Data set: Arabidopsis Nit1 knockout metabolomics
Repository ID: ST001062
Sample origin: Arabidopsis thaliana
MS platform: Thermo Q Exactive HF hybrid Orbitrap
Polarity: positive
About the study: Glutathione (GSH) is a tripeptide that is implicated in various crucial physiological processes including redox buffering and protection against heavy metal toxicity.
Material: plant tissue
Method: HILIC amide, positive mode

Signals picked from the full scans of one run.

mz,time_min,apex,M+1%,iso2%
130.0501,6.07,3.9e6,-,-
471.2708,6.07,3.3e6,23,-
523.1221,6.07,2.8e6,25,9
703.1493,6.07,2.7e6,33,-
507.1480,6.07,2.6e6,24,-
118.0653,6.07,2.0e6,-,-
213.1349,6.07,9.0e5,-,-
367.1693,6.07,7.8e5,29,-
380.0466,6.08,3.2e6,-,-
148.0606,6.08,1.6e6,5,-
381.0399,6.08,1.3e6,18,-
325.1034,6.08,1.1e6,14,-
147.0766,6.08,9.9e5,-,-
238.1078,6.08,7.0e5,-,-
160.1334,6.09,7.8e5,-,-
516.1807,6.10,3.0e6,29,-
355.0795,6.10,1.2e6,15,-
339.1057,6.10,8.1e5,12,-
334.1502,6.10,8.0e5,-,-
146.0636,6.10,5.3e6,-,-
719.1232,6.10,2.0e6,37,15
118.0653,6.10,1.9e6,-,-
385.1246,6.10,7.2e5,-,-
378.1300,6.10,5.7e5,18,-
262.1190,6.11,3.0e6,13,-
84.0446,6.11,1.3e6,-,-
265.1776,6.11,6.3e5,-,-
170.0927,6.12,2.7e6,7,3
102.1279,6.12,1.8e6,-,-
356.1345,6.12,1.4e6,19,-
279.1707,6.12,8.6e5,-,-
92.0371,6.12,7.4e5,-,-
277.1186,6.12,6.3e5,-,-
236.0955,6.12,5.8e5,-,-
333.1562,6.13,9.9e5,17,-
214.1021,6.13,6.2e5,-,-
158.0273,6.14,5.0e6,-,-
306.1453,6.14,1.3e6,15,-
118.0976,6.14,9.4e5,-,-
77.0390,6.14,5.8e5,-,-
61.0593,6.15,1.3e6,-,-
61.0530,6.15,1.1e6,-,-
400.1357,6.16,1.1e6,-,-
145.0796,6.16,4.9e6,-,-
388.1213,6.16,2.5e6,16,9
328.1369,6.16,1.0e6,-,-
561.2200,6.16,1.0e6,35,4
502.1717,6.16,6.6e5,29,-
102.1279,6.17,1.7e6,-,-
540.1277,6.17,1.1e6,29,-
137.0460,6.17,1.1e6,-,-
329.0729,6.17,9.2e5,10,5
472.1614,6.17,6.9e5,32,-
269.0884,6.17,5.7e5,-,-
156.1134,6.20,2.1e6,-,-
355.0964,6.20,1.1e6,20,-
136.0759,6.20,7.8e5,-,-
74.0966,6.20,7.4e5,-,-
372.1296,6.21,1.9e6,18,-
409.0209,6.21,1.8e6,13,9
388.0915,6.21,1.1e6,14,-
188.1284,6.21,8.0e5,-,-
339.1070,6.21,7.0e5,14,-
374.1452,6.21,3.2e6,16,3
395.0746,6.21,2.8e6,18,5
388.1608,6.21,1.8e6,17,-
393.0468,6.21,7.4e5,-,-
245.1323,6.21,7.1e5,-,-
865.2178,6.21,5.9e5,47,24
379.1004,6.21,5.8e5,18,-
156.1134,6.23,2.1e6,-,-
432.2448,6.23,6.1e5,-,-
255.1126,6.24,9.9e5,-,-
227.1063,6.24,8.0e5,-,-
405.1529,6.24,8.0e5,-,-
92.0371,6.24,7.3e5,-,-
196.0642,6.24,4.6e6,7,4
234.0201,6.24,4.2e6,6,8
270.1552,6.24,3.1e6,10,-
418.2290,6.24,2.5e6,16,-
240.1016,6.24,2.1e6,7,-
254.1173,6.24,6.6e5,-,-
218.0461,6.24,6.1e5,-,-
266.1504,6.25,5.3e6,13,-
277.0689,6.25,4.7e6,11,7
256.1395,6.25,3.5e6,9,-
118.0864,6.25,2.2e6,-,-
239.1129,6.25,2.0e6,11,22
352.1608,6.25,8.1e5,14,-
373.0902,6.25,7.1e5,-,-
146.0636,6.26,5.4e6,-,-
145.0796,6.26,4.9e6,-,-
261.0950,6.26,4.3e6,10,-
88.0759,6.26,4.0e6,-,-
156.1134,6.26,2.3e6,-,-
84.0446,6.26,1.3e6,-,-
284.1708,6.26,1.2e6,12,-
339.1081,6.26,6.5e5,-,-
487.1243,6.27,7.5e5,29,-
339.0716,6.27,7.5e5,-,-
306.1454,6.27,5.7e5,18,-
575.1172,6.28,1.3e6,26,7
559.1434,6.28,1.1e6,26,8
179.0705,6.28,6.9e5,-,-
310.1654,6.28,1.5e6,40,-
554.1879,6.28,7.3e5,29,6
405.1164,6.29,1.1e6,14,-
511.1586,6.29,7.0e5,27,-
384.1869,6.29,6.0e5,13,-
543.3284,6.29,5.7e5,33,-
88.0759,6.30,3.9e6,-,-
428.1778,6.30,9.2e5,-,-
473.2023,6.30,6.4e5,29,-
150.0552,6.31,4.3e6,8,-
156.1134,6.31,1.8e6,-,-
146.1654,6.31,1.7e6,-,-
364.0834,6.31,8.7e5,-,-
118.0864,6.32,2.3e6,-,-
326.1273,6.32,1.9e6,14,6
84.0446,6.32,1.2e6,-,-
371.1851,6.32,1.1e6,12,-
348.1094,6.32,8.0e5,-,-
164.1284,6.32,7.7e5,9,-
164.0741,6.32,6.7e5,-,-
214.1017,6.32,6.0e5,-,-
145.0796,6.33,4.0e6,-,-
292.1296,6.33,3.3e6,16,-
151.0789,6.33,2.3e6,8,5
276.1347,6.33,1.9e6,13,-
313.1320,6.33,1.6e6,16,5
351.0880,6.33,1.1e6,19,9
357.1695,6.33,8.1e5,19,-
358.1898,6.33,7.5e5,17,-
538.1331,6.33,7.4e5,23,-
335.1141,6.33,7.3e5,-,-
74.0966,6.34,1.1e6,-,-
517.2037,6.34,8.8e5,25,-
249.1271,6.35,3.3e6,11,4
492.1483,6.35,2.1e6,27,6
308.1133,6.35,9.6e5,11,-
515.2244,6.35,6.9e5,27,-
205.1009,6.35,3.0e6,12,5
232.1085,6.35,1.9e6,-,-
152.0569,6.35,6.9e5,-,-
231.1341,6.35,6.5e5,-,-
146.0636,6.36,5.2e6,-,-
511.1585,6.37,8.6e5,24,-
207.1383,6.37,8.4e5,12,-
402.2340,6.39,4.6e6,19,3
395.1320,6.39,4.5e6,16,6
619.2771,6.39,2.2e6,40,-
195.1230,6.39,2.2e6,8,-
163.1331,6.39,2.0e6,-,-
409.0207,6.39,1.3e6,15,12
388.0914,6.39,1.2e6,-,-
393.0467,6.39,7.0e5,13,-
362.0852,6.39,7.0e5,-,-
150.1127,6.39,1.1e6,-,-
378.2063,6.40,1.4e6,20,-
310.1654,6.41,5.0e6,34,-
150.1127,6.41,1.9e6,6,-
380.1918,6.41,7.5e5,16,-
146.1653,6.42,3.9e6,-,-
352.1608,6.42,2.6e6,13,-
373.0902,6.42,2.2e6,17,7
357.1162,6.42,8.9e5,-,-
385.1071,6.42,6.6e5,16,16
158.1177,6.42,1.4e6,21,-
379.0796,6.43,1.5e6,-,-
502.1716,6.43,7.5e5,29,-
398.2030,6.43,7.0e5,-,-
158.1178,6.44,3.9e6,8,-
361.0901,6.44,3.3e6,16,6
345.1162,6.44,2.0e6,10,-
358.1502,6.44,1.9e6,17,-
84.0446,6.44,1.3e6,-,-
363.1057,6.44,6.0e5,15,-
353.1350,6.45,2.4e6,18,-
368.1921,6.45,1.1e6,16,-
214.0803,6.45,6.6e5,-,-
391.0908,6.45,6.5e5,17,-
208.1005,6.46,6.2e5,-,-
102.1279,6.46,1.4e6,-,-
443.1602,6.46,1.1e6,22,-
386.1814,6.46,7.9e5,23,-
88.0759,6.47,4.4e6,-,-
231.1707,6.47,1.9e6,11,-
74.0966,6.47,1.6e6,-,-
106.0501,6.47,6.5e5,-,-
465.0970,6.48,4.9e6,23,2
151.0967,6.49,7.7e5,-,-
151.0967,6.52,2.2e6,6,-
313.1498,6.52,1.4e6,14,-
177.1060,6.52,6.5e5,-,-
146.0636,6.53,5.0e6,-,-
129.1388,6.53,7.1e5,5,-
290.1980,6.53,3.9e6,16,-
181.0532,6.53,7.5e5,-,-
233.1863,6.53,7.0e5,13,-
249.0873,6.54,1.0e6,13,-
